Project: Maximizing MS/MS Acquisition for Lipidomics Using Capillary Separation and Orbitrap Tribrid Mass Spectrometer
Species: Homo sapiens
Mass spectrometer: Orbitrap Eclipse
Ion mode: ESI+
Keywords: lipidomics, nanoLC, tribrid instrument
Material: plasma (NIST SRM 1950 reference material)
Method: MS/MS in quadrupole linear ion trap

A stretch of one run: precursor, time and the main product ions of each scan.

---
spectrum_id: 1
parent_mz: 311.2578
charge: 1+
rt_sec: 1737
peaks:
  293.345: 3
  239.015: 100
  227.010: 4
  225.102: 40
  223.129: 3
  221.076: 79
  209.181: 3
  149.159: 4
  135.124: 4
  121.095: 4
  111.098: 5
  95.021: 10
  93.084: 4
  90.953: 12
  85.000: 4
  83.051: 13
  81.028: 9
  73.037: 18
  71.092: 6
  68.971: 13
  56.954: 13
  54.944: 7

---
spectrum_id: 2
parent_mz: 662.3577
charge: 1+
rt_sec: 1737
peaks:
  645.500: 19
  627.554: 78
  545.261: 22
  537.961: 5
  510.675: 5
  365.341: 100
  337.323: 93
  319.306: 7
  291.263: 5
  289.188: 5
  184.049: 11
  163.065: 6
  159.030: 6
  149.064: 5
  134.950: 6
  121.156: 8
  109.023: 11
  95.011: 15
  83.029: 7
  80.999: 14
  69.041: 8
  67.053: 6

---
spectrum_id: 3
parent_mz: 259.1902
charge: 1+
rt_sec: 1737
peaks:
  241.096: 46
  217.024: 58
  212.905: 31
  189.033: 46
  175.001: 97
  173.030: 41
  163.049: 28
  161.190: 55
  157.079: 29
  135.082: 45
  133.088: 29
  128.902: 64
  123.000: 100
  110.999: 98
  108.974: 55
  101.047: 67
  99.126: 40
  82.994: 40
  71.059: 30
  69.052: 38
  57.006: 62
  54.998: 34

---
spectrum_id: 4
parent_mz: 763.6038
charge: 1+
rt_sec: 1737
peaks:
  286.248: 1
  187.033: 1
  186.000: 11
  185.019: 25
  184.110: 100
  125.020: 1
  87.054: 1
  86.040: 4

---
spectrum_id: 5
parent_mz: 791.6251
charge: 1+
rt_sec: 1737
peaks:
  774.338: 22
  732.507: 3
  650.545: 1
  608.528: 1
  314.337: 100
  187.088: 3
  186.050: 20
  185.052: 32
  184.045: 97
  125.047: 2
  104.107: 1
  87.092: 1
  86.119: 4

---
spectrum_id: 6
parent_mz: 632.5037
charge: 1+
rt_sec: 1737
peaks:
  504.311: 2
  448.295: 17
  447.390: 9
  396.253: 4
  395.371: 5
  392.148: 8
  391.191: 5
  340.310: 26
  339.220: 33
  338.308: 8
  336.104: 16
  335.201: 13
  284.826: 3
  284.243: 71
  283.195: 100
  282.292: 15
  280.153: 8
  279.214: 12
  228.189: 8
  227.120: 12
  170.969: 2
  164.933: 4

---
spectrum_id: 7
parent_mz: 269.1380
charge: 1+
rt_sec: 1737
peaks:
  252.011: 13
  241.873: 5
  228.057: 13
  217.244: 5
  168.051: 6
  157.992: 17
  109.132: 6
  102.963: 5
  100.022: 68
  99.133: 100
  95.061: 6
  88.040: 5
  84.980: 7
  83.066: 11
  80.977: 7
  71.082: 15
  69.036: 6
  59.043: 6
  56.979: 42
  55.920: 9
  54.965: 40
  45.920: 6

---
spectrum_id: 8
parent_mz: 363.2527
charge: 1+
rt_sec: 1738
peaks:
  345.216: 5
  317.292: 2
  307.018: 5
  250.959: 22
  250.009: 2
  202.059: 5
  201.114: 2
  163.054: 3
  153.046: 2
  151.078: 3
  148.997: 100
  133.162: 2
  121.007: 2
  108.987: 4
  107.148: 2
  102.055: 3
  98.975: 4
  95.132: 4
  89.067: 3
  85.090: 5
  70.960: 3
  57.002: 42

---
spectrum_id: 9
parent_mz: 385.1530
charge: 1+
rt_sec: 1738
peaks:
  358.748: 13
  331.167: 47
  301.095: 39
  298.063: 28
  297.254: 14
  245.989: 14
  241.009: 62
  240.041: 9
  239.081: 30
  228.015: 10
  227.091: 100
  225.973: 25
  225.016: 68
  223.069: 57
  221.271: 12
  168.066: 14
  167.005: 35
  161.852: 12
  149.028: 18
  91.060: 33
  74.074: 10
  73.042: 9

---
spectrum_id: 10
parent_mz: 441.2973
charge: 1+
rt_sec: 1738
peaks:
  441.294: 100
  385.203: 17
  381.313: 17
  352.051: 24
  341.395: 4
  334.804: 4
  328.937: 7
  328.081: 5
  315.153: 5
  265.290: 5
  199.079: 6
  181.042: 13
  159.005: 13
  153.056: 4
  137.077: 4
  110.991: 6
  108.915: 4
  99.094: 88
  95.050: 6
  82.985: 4
  80.989: 6
  56.974: 5

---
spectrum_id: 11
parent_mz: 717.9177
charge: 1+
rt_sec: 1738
peaks:
  607.937: 6
  593.836: 8
  580.900: 12
  576.646: 29
  565.907: 5
  558.635: 34
  544.760: 5
  538.844: 4
  524.012: 6
  523.658: 6
  516.794: 6
  512.897: 12
  485.679: 5
  470.880: 11
  443.666: 7
  428.773: 19
  401.762: 5
  364.374: 6
  236.119: 7
  184.096: 100
  183.778: 5
  86.070: 6

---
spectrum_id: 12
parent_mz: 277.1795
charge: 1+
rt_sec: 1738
peaks:
  261.730: 21
  236.035: 100
  222.130: 42
  204.152: 22
  194.155: 19
  186.153: 15
  176.989: 27
  176.163: 19
  166.057: 16
  162.211: 17
  161.055: 22
  159.115: 21
  158.065: 41
  149.180: 15
  138.147: 19
  96.131: 17
  95.114: 15
  85.088: 22
  68.974: 19
  59.956: 68
  57.967: 38
  56.988: 60

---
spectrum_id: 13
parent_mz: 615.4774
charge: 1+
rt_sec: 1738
peaks:
  597.518: 2
  447.291: 4
  425.853: 2
  395.251: 2
  394.159: 2
  391.278: 4
  359.251: 3
  339.214: 20
  338.286: 22
  337.142: 3
  335.135: 14
  313.377: 2
  303.060: 2
  283.188: 100
  282.227: 20
  279.076: 22
  227.079: 16
  165.136: 6
  133.028: 2
  123.100: 2
  97.053: 2
  85.040: 2

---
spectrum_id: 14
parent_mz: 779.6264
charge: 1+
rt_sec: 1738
peaks:
  720.561: 6
  596.527: 9
  393.410: 28
  392.322: 34
  388.315: 100
  387.290: 92
  308.302: 5
  307.322: 6
  295.365: 8
  294.292: 11
  185.097: 7
  184.030: 19
  146.996: 7
  131.045: 6
  121.094: 9
  119.041: 7
  107.126: 6
  95.081: 9
  93.064: 10
  91.086: 7
  81.018: 9
  79.001: 8

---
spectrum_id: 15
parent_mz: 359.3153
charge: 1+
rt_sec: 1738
peaks:
  341.264: 11
  285.241: 4
  270.099: 15
  269.334: 2
  237.959: 2
  226.142: 5
  207.099: 3
  177.049: 4
  123.013: 5
  121.084: 3
  109.012: 2
  106.974: 3
  100.030: 41
  99.083: 100
  95.104: 9
  85.098: 6
  83.049: 4
  81.087: 5
  72.967: 3
  71.064: 6
  68.990: 2
  57.004: 6

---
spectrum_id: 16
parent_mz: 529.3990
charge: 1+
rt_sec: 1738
peaks:
  511.384: 20
  452.307: 2
  346.401: 2
  258.023: 2
  184.072: 100
  104.136: 72
  102.113: 2
  86.063: 6
  59.929: 2

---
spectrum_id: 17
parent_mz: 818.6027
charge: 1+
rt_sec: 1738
peaks:
  759.621: 23
  635.571: 14
  613.623: 3
  187.102: 1
  186.016: 9
  185.066: 9
  184.043: 100
  147.027: 4
  124.993: 2
  86.081: 8
  81.063: 1
  70.986: 2

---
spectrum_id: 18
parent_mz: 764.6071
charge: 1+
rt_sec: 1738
peaks:
  705.488: 6
  663.510: 2
  623.559: 8
  607.406: 1
  586.663: 3
  584.542: 4
  581.486: 4
  551.274: 2
  264.126: 2
  254.214: 2
  236.271: 34
  224.239: 3
  195.018: 2
  187.050: 4
  186.067: 18
  185.053: 31
  184.064: 100
  146.892: 3
  124.979: 2
  102.065: 8
  97.103: 2
  86.055: 5

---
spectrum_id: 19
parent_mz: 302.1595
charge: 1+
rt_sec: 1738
peaks:
  285.168: 6
  284.114: 4
  249.014: 4
  242.227: 3
  212.987: 11
  202.088: 6
  173.075: 3
  162.921: 8
  162.098: 3
  141.020: 8
  127.101: 3
  123.096: 14
  121.055: 3
  104.979: 6
  102.070: 13
  99.046: 100
  97.062: 3
  85.105: 4
  81.036: 5
  69.018: 4
  57.050: 10
  54.938: 7

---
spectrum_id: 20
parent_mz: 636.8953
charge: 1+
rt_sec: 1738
peaks:
  601.562: 78
  545.590: 3
  512.817: 4
  485.785: 3
  470.777: 3
  428.814: 3
  339.290: 100
  337.363: 87
  265.282: 5
  263.214: 7
  245.218: 5
  148.998: 3
  135.100: 4
  123.120: 6
  121.116: 6
  109.089: 7
  107.127: 3
  95.059: 9
  83.106: 5
  81.099: 10
  69.067: 4
  66.932: 6

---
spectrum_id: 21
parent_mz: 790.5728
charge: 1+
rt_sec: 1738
peaks:
  731.574: 1
  186.037: 11
  185.009: 26
  184.069: 100
  125.028: 2

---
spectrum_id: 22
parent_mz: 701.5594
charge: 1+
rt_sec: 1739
peaks:
  684.582: 2
  561.563: 3
  551.736: 2
  390.174: 2
  373.007: 2
  364.236: 3
  339.332: 25
  338.153: 2
  313.182: 4
  311.226: 2
  297.027: 2
  239.988: 2
  239.219: 1
  222.968: 2
  221.154: 3
  185.082: 20
  184.029: 100
  103.973: 2
  95.018: 3
  86.057: 3
  83.013: 2
  69.009: 2

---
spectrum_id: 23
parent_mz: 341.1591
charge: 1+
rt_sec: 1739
peaks:
  324.944: 19
  322.968: 3
  299.167: 3
  167.137: 2
  145.069: 2
  134.985: 2
  123.074: 4
  109.074: 4
  99.098: 100
  97.090: 6
  95.026: 6
  93.055: 2
  91.053: 59
  83.047: 5
  80.993: 4
  74.951: 3
  73.042: 60
  71.072: 7
  68.955: 3
  57.970: 2
  56.991: 15
  54.992: 14

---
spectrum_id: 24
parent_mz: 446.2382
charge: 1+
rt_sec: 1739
peaks:
  360.013: 74
  359.100: 20
  342.012: 17
  326.126: 5
  325.688: 5
  269.020: 5
  225.923: 8
  225.011: 6
  209.058: 7
  204.972: 8
  204.106: 18
  203.185: 30
  167.987: 11
  166.915: 10
  150.060: 5
  148.966: 18
  140.136: 7
  102.034: 6
  98.967: 100
  90.971: 25
  72.934: 23
  71.052: 6

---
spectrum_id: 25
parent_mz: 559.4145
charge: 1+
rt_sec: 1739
peaks:
  524.427: 4
  503.331: 2
  447.221: 1
  398.094: 1
  369.401: 2
  339.230: 17
  338.316: 22
  335.149: 8
  323.191: 2
  285.170: 1
  283.708: 2
  283.175: 100
  282.177: 33
  279.092: 23
  241.233: 1
  236.034: 2
  227.121: 25
  171.008: 5
  165.071: 7
  147.017: 2
  111.121: 1
  81.039: 2

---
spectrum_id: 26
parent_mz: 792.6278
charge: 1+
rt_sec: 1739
peaks:
  775.442: 10
  733.553: 4
  651.625: 4
  315.287: 29
  314.311: 19
  187.095: 1
  186.112: 5
  185.070: 7
  184.102: 100
  146.933: 2
  86.082: 6

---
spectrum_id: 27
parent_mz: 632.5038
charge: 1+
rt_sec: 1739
peaks:
  599.570: 54
  510.789: 14
  468.954: 13
  449.174: 22
  448.194: 13
  426.758: 22
  341.335: 15
  340.126: 21
  339.344: 65
  337.338: 100
  336.142: 17
  335.127: 23
  313.341: 50
  285.204: 60
  284.167: 91
  283.229: 86
  280.127: 22
  261.138: 11
  184.103: 76
  133.134: 11
  95.066: 11
  81.104: 12

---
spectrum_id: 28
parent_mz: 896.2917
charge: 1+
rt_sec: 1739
peaks:
  838.743: 8
  838.083: 18
  837.586: 91
  811.811: 6
  791.675: 8
  769.695: 5
  752.688: 14
  749.791: 7
  746.632: 5
  713.577: 100
  691.676: 26
  628.643: 14
  613.239: 5
  605.884: 5
  397.886: 5
  321.922: 8
  307.881: 5
  305.921: 13
  184.086: 13
  146.861: 31
  86.094: 35
  83.071: 8

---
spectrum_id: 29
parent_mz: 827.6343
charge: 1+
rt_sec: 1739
peaks:
  770.065: 1
  769.519: 30
  648.617: 3
  646.159: 3
  645.515: 86
  623.540: 8
  570.264: 1
  528.348: 1
  513.349: 4
  500.259: 1
  489.495: 1
  441.238: 2
  198.117: 1
  186.123: 2
  185.018: 5
  184.057: 100
  158.956: 1
  146.918: 16
  119.100: 2
  104.074: 2
  94.980: 2
  70.910: 1

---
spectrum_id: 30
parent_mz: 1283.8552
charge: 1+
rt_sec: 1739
peaks:
  1021.280: 16
  889.946: 11
  837.802: 16
  781.516: 14
  746.260: 10
  693.695: 18
  669.758: 12
  668.737: 31
  651.687: 100
  650.669: 38
  633.844: 36
  632.590: 16
  598.224: 11
  496.308: 22
  430.944: 10
  389.397: 11
  318.093: 17
  282.280: 27
  274.899: 11
  264.305: 20
  211.084: 13
  184.121: 25

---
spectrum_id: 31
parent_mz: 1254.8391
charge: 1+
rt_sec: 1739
peaks:
  783.778: 32
  782.876: 14
  775.403: 19
  721.496: 17
  701.092: 27
  650.545: 18
  620.723: 49
  619.334: 16
  601.801: 15
  573.782: 16
  506.885: 16
  348.427: 14
  314.123: 25
  282.225: 11
  275.242: 18
  274.752: 15
  266.253: 17
  265.874: 16
  265.112: 53
  264.254: 100
  184.140: 15
  166.203: 13

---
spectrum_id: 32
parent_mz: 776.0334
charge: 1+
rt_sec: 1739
peaks:
  715.948: 15
  605.975: 8
  593.547: 4
  592.452: 6
  591.925: 8
  578.902: 12
  564.699: 5
  552.893: 8
  542.973: 14
  514.868: 19
  510.966: 20
  484.861: 5
  483.684: 4
  468.851: 22
  426.754: 16
  384.846: 14
  356.918: 5
  316.342: 98
  315.344: 100
  314.200: 20
  184.026: 71
  146.901: 7

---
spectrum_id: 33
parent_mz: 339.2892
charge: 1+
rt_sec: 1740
peaks:
  324.240: 16
  322.359: 19
  304.290: 18
  282.985: 23
  247.199: 11
  163.094: 12
  149.121: 26
  135.092: 39
  125.102: 15
  123.164: 20
  121.017: 33
  111.046: 45
  109.135: 42
  107.114: 21
  95.108: 73
  85.090: 31
  83.017: 99
  81.064: 62
  69.062: 98
  66.988: 33
  56.964: 100
  54.962: 47

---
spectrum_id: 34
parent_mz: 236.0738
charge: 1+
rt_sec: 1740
peaks:
  219.868: 3
  219.022: 100
  218.157: 5
  194.163: 3
  180.127: 22
  179.081: 9
  159.952: 2
  159.066: 2
  141.043: 49
  135.098: 3
  133.026: 5
  123.053: 4
  107.043: 3
  105.059: 13
  104.111: 16
  102.070: 3
  94.996: 52
  76.971: 6
  58.985: 4
  57.990: 9
  56.982: 29
  55.925: 13

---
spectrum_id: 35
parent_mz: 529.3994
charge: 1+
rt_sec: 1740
peaks:
  512.430: 21
  471.216: 3
  459.067: 2
  453.351: 2
  369.265: 12
  355.193: 2
  347.321: 4
  346.126: 1
  337.244: 2
  334.684: 2
  264.229: 15
  260.117: 2
  257.994: 2
  185.082: 25
  184.056: 100
  156.130: 2
  125.082: 3
  111.018: 2
  105.135: 17
  104.095: 81
  102.043: 7
  88.055: 2

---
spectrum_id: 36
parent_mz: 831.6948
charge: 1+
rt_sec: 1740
peaks:
  831.704: 14
  772.596: 19
  759.607: 1
  649.045: 3
  648.535: 36
  647.989: 2
  647.513: 5
  626.521: 5
  359.161: 1
  206.010: 1
  186.036: 2
  184.966: 4
  184.045: 100
  146.952: 8
  125.017: 2
  104.082: 2
  87.101: 1
  86.066: 9
  71.073: 1

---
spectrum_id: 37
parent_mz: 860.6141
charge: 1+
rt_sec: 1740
peaks:
  802.114: 2
  801.663: 39
  801.259: 6
  800.495: 4
  775.559: 6
  716.575: 5
  677.683: 100
  677.298: 4
  676.840: 5
  676.418: 3
  655.673: 13
  592.811: 3
  592.479: 5
  577.536: 3
  558.366: 3
  502.297: 2
  286.032: 3
  283.987: 3
  268.026: 5
  185.179: 3
  183.971: 46
  146.957: 18

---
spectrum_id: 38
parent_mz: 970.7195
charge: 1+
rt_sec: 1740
peaks:
  952.783: 14
  900.415: 4
  874.469: 4
  775.356: 6
  697.089: 5
  651.679: 10
  642.677: 4
  629.304: 7
  628.639: 59
  620.091: 6
  610.482: 8
  599.007: 4
  598.427: 8
  571.435: 5
  478.343: 4
  415.470: 4
  280.203: 8
  264.195: 100
  262.198: 38
  252.242: 9
  184.060: 21
  133.108: 6

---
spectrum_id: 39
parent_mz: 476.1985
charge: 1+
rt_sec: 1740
peaks:
  461.455: 34
  423.454: 31
  372.150: 56
  302.184: 25
  301.102: 24
  300.101: 33
  297.986: 53
  296.861: 33
  284.761: 24
  241.997: 26
  240.079: 33
  228.016: 23
  227.073: 56
  225.082: 28
  224.198: 26
  223.142: 28
  221.990: 28
  220.970: 25
  201.980: 30
  166.963: 23
  149.082: 39
  142.110: 100

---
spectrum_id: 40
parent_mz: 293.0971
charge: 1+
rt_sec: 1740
peaks:
  251.067: 7
  237.054: 11
  219.045: 7
  209.197: 8
  196.963: 16
  193.137: 5
  181.030: 8
  177.156: 7
  148.978: 30
  137.003: 6
  135.074: 9
  131.107: 6
  123.013: 100
  120.979: 5
  101.979: 5
  101.071: 82
  95.054: 10
  82.984: 6
  81.034: 6
  68.929: 5
  58.987: 12
  57.001: 11

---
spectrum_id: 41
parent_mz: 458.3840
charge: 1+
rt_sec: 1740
peaks:
  440.277: 9
  402.274: 14
  401.916: 10
  388.181: 5
  358.823: 6
  315.264: 5
  308.212: 53
  291.101: 7
  240.054: 6
  209.015: 7
  203.074: 53
  201.156: 6
  199.084: 27
  185.090: 18
  180.990: 64
  165.081: 8
  153.045: 31
  139.185: 7
  127.128: 100
  109.049: 25
  88.079: 21
  71.015: 8

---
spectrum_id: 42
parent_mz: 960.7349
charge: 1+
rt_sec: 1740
peaks:
  833.875: 4
  803.847: 8
  682.456: 5
  618.781: 26
  618.440: 8
  617.865: 4
  602.456: 9
  600.545: 13
  598.641: 4
  595.439: 4
  592.326: 4
  584.880: 6
  411.279: 9
  342.775: 5
  305.932: 7
  301.130: 6
  264.279: 100
  219.184: 5
  206.088: 6
  183.973: 17
  147.010: 4
  94.903: 4

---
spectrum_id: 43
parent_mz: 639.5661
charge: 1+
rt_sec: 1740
peaks:
  639.566: 100
  621.377: 7
  604.618: 45
  603.386: 7
  583.456: 67
  527.744: 13
  527.370: 47
  471.349: 10
  342.132: 9
  341.199: 21
  340.141: 15
  339.274: 27
  338.196: 11
  107.091: 6
  97.099: 10
  95.049: 12
  85.049: 7
  83.042: 11
  80.998: 8
  79.032: 8
  69.007: 14
  66.973: 7

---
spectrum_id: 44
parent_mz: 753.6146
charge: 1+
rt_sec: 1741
peaks:
  614.581: 2
  572.517: 1
  570.588: 8
  393.273: 4
  392.251: 4
  364.274: 15
  363.314: 13
  186.068: 11
  185.059: 28
  184.051: 100
  125.018: 2
  109.051: 1
  97.086: 1
  95.086: 1
  87.100: 1
  81.065: 2

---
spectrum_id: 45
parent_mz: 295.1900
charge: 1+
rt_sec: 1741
peaks:
  277.235: 2
  249.276: 2
  239.109: 2
  231.103: 2
  228.969: 4
  227.068: 17
  225.754: 2
  225.026: 100
  221.925: 2
  221.109: 4
  179.102: 2
  175.034: 2
  165.059: 2
  161.092: 2
  148.969: 2
  137.012: 3
  133.046: 3
  123.039: 1
  91.114: 22
  85.015: 2
  73.101: 22
  57.005: 13

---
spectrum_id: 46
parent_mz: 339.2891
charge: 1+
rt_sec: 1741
peaks:
  323.245: 15
  284.132: 31
  221.187: 15
  210.214: 21
  150.018: 15
  149.109: 20
  136.105: 19
  135.127: 25
  121.099: 31
  110.120: 27
  100.091: 32
  98.043: 25
  97.121: 56
  96.059: 17
  95.066: 46
  83.068: 47
  81.005: 31
  71.009: 26
  66.948: 16
  58.011: 19
  56.991: 100
  54.931: 31

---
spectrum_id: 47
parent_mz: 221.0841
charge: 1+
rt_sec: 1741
peaks:
  208.964: 8
  205.083: 3
  181.007: 3
  176.969: 8
  167.071: 3
  163.034: 4
  148.914: 100
  139.015: 3
  135.020: 3
  123.121: 4
  121.017: 5
  109.093: 4
  106.974: 5
  98.884: 3
  92.960: 8
  91.042: 14
  81.074: 3
  74.948: 8
  73.032: 18
  69.075: 3
  56.950: 4
  44.913: 4

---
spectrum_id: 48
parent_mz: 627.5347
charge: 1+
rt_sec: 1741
peaks:
  627.543: 100
  571.546: 6
  545.278: 7
  515.480: 15
  407.249: 4
  341.317: 41
  265.278: 5
  203.097: 8
  133.029: 5
  123.118: 4
  121.091: 4
  119.097: 5
  109.034: 4
  107.119: 4
  97.086: 6
  95.079: 14
  85.034: 6
  81.025: 11
  79.000: 4
  71.026: 4
  69.029: 4
  66.969: 6

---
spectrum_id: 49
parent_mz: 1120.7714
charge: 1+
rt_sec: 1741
peaks:
  1102.733: 6
  1074.511: 3
  980.513: 3
  808.588: 4
  780.608: 4
  778.890: 3
  749.549: 3
  721.530: 6
  651.541: 2
  619.382: 3
  616.594: 42
  600.718: 9
  598.689: 10
  597.282: 3
  280.297: 9
  279.991: 2
  264.223: 3
  262.844: 6
  262.278: 100
  250.283: 10
  147.030: 3
  133.000: 3

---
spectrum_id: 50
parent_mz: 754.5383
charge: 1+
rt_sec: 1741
peaks:
  392.347: 4
  363.309: 18
  294.368: 1
  184.994: 16
  184.094: 100
  125.034: 1

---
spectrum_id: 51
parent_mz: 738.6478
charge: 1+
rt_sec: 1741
peaks:
  664.498: 4
  613.546: 3
  607.466: 3
  554.085: 2
  552.677: 2
  552.360: 5
  551.304: 2
  496.259: 6
  495.176: 3
  440.475: 1
  399.040: 1
  357.785: 1
  294.250: 1
  201.229: 2
  186.947: 2
  186.087: 5
  185.019: 10
  183.991: 100
  144.851: 1
  124.942: 2
  86.071: 4
  74.084: 2

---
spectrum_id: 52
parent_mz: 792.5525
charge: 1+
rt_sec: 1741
peaks:
  775.374: 13
  733.594: 5
  651.661: 4
  609.504: 2
  315.311: 36
  314.389: 20
  264.323: 2
  186.040: 5
  185.048: 7
  184.119: 100
  146.956: 2
  124.888: 2
  104.074: 1
  86.110: 6

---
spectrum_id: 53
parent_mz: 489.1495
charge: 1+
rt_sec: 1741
peaks:
  473.152: 9
  471.370: 13
  464.672: 10
  462.446: 8
  443.181: 9
  433.265: 32
  429.115: 12
  423.388: 12
  419.349: 13
  419.019: 18
  418.670: 15
  415.898: 10
  411.141: 100
  393.125: 19
  377.157: 59
  369.226: 8
  364.313: 11
  356.240: 8
  318.311: 15
  122.947: 33
  119.112: 15
  104.936: 92

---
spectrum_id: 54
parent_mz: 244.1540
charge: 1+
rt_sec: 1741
peaks:
  233.954: 3
  226.173: 9
  216.205: 9
  198.145: 3
  191.229: 3
  188.038: 8
  180.081: 3
  160.015: 21
  157.956: 4
  141.149: 3
  131.971: 3
  129.949: 6
  121.051: 6
  116.920: 4
  114.001: 5
  112.124: 5
  109.150: 5
  82.976: 100
  81.050: 4
  72.978: 23
  58.053: 6
  57.069: 10

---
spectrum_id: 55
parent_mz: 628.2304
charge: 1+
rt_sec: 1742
peaks:
  610.643: 100
  546.184: 7
  390.390: 9
  355.028: 12
  342.381: 14
  341.330: 13
  297.069: 6
  262.224: 11
  240.995: 7
  240.252: 6
  239.010: 7
  226.975: 12
  223.152: 9
  133.039: 6
  95.082: 9
  92.987: 7
  91.021: 9
  81.031: 10
  79.026: 6
  73.058: 6
  71.086: 7
  66.945: 7

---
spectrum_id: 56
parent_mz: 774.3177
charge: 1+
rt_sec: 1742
peaks:
  733.574: 1
  717.634: 5
  652.614: 1
  593.528: 6
  592.486: 1
  571.608: 3
  510.947: 1
  385.348: 2
  316.354: 11
  315.359: 10
  185.059: 2
  184.121: 100
  146.978: 4
  125.029: 1
  86.002: 5

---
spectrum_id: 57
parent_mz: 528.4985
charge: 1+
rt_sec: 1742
peaks:
  510.374: 22
  475.353: 10
  469.283: 12
  416.148: 6
  414.061: 6
  402.803: 7
  201.056: 7
  184.093: 100
  175.216: 9
  163.040: 8
  156.918: 8
  151.051: 9
  129.032: 10
  104.075: 79
  88.994: 9
  88.009: 7
  85.995: 15
  85.071: 30
  82.963: 20
  73.916: 9
  71.096: 12
  56.934: 9

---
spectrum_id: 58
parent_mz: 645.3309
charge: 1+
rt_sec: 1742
peaks:
  627.429: 96
  547.142: 8
  545.314: 100
  463.224: 21
  407.311: 18
  406.992: 24
  405.276: 8
  383.045: 7
  339.119: 22
  337.047: 6
  325.057: 11
  322.992: 10
  265.266: 6
  264.120: 6
  263.209: 10
  262.225: 11
  159.098: 40
  92.978: 7
  81.055: 17
  76.964: 6
  74.974: 10
  72.979: 9

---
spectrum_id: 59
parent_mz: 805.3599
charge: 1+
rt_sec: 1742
peaks:
  788.896: 2
  788.407: 26
  746.521: 38
  623.333: 2
  622.532: 100
  621.546: 11
  608.513: 2
  600.545: 8
  551.463: 1
  496.314: 3
  490.220: 2
  442.343: 1
  342.340: 7
  314.372: 2
  313.352: 4
  186.136: 2
  184.990: 6
  184.078: 28
  147.935: 1
  147.004: 22
  97.015: 1
  86.075: 9

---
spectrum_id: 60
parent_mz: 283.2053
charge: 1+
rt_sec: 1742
peaks:
  268.992: 1
  268.236: 1
  265.207: 1
  149.047: 1
  142.106: 100
  135.128: 1
  121.029: 1
  111.144: 1
  109.068: 2
  95.115: 1
  88.075: 38
  83.064: 3
  70.999: 2
  69.081: 3
  56.977: 7
  54.966: 11

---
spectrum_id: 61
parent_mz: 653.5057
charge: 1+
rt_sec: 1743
peaks:
  635.756: 7
  597.499: 100
  597.077: 6
  541.352: 93
  511.072: 2
  495.435: 2
  493.381: 3
  492.300: 3
  485.219: 6
  470.033: 3
  429.371: 5
  353.144: 3
  184.200: 2
  142.999: 3
  135.082: 3
  119.103: 6
  111.112: 7
  109.121: 2
  95.025: 4
  91.125: 5
  85.060: 5
  83.023: 7

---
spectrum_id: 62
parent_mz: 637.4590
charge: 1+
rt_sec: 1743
peaks:
  620.503: 3
  602.615: 100
  581.270: 10
  525.197: 4
  340.281: 73
  339.317: 66
  338.338: 62
  337.285: 57
  313.269: 3
  263.260: 5
  245.294: 3
  135.150: 4
  123.081: 4
  121.130: 6
  111.086: 3
  109.092: 7
  107.018: 3
  97.087: 8
  83.034: 7
  81.111: 8
  69.031: 5
  67.073: 5

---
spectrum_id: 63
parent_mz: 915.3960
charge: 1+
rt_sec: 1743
peaks:
  915.409: 26
  856.443: 16
  830.678: 31
  827.304: 17
  801.284: 15
  787.175: 17
  771.672: 27
  769.098: 20
  686.465: 40
  648.191: 15
  633.426: 29
  631.584: 20
  605.874: 16
  557.282: 21
  541.362: 41
  522.772: 17
  396.346: 17
  347.426: 22
  283.953: 19
  205.954: 20
  142.143: 100
  125.049: 16
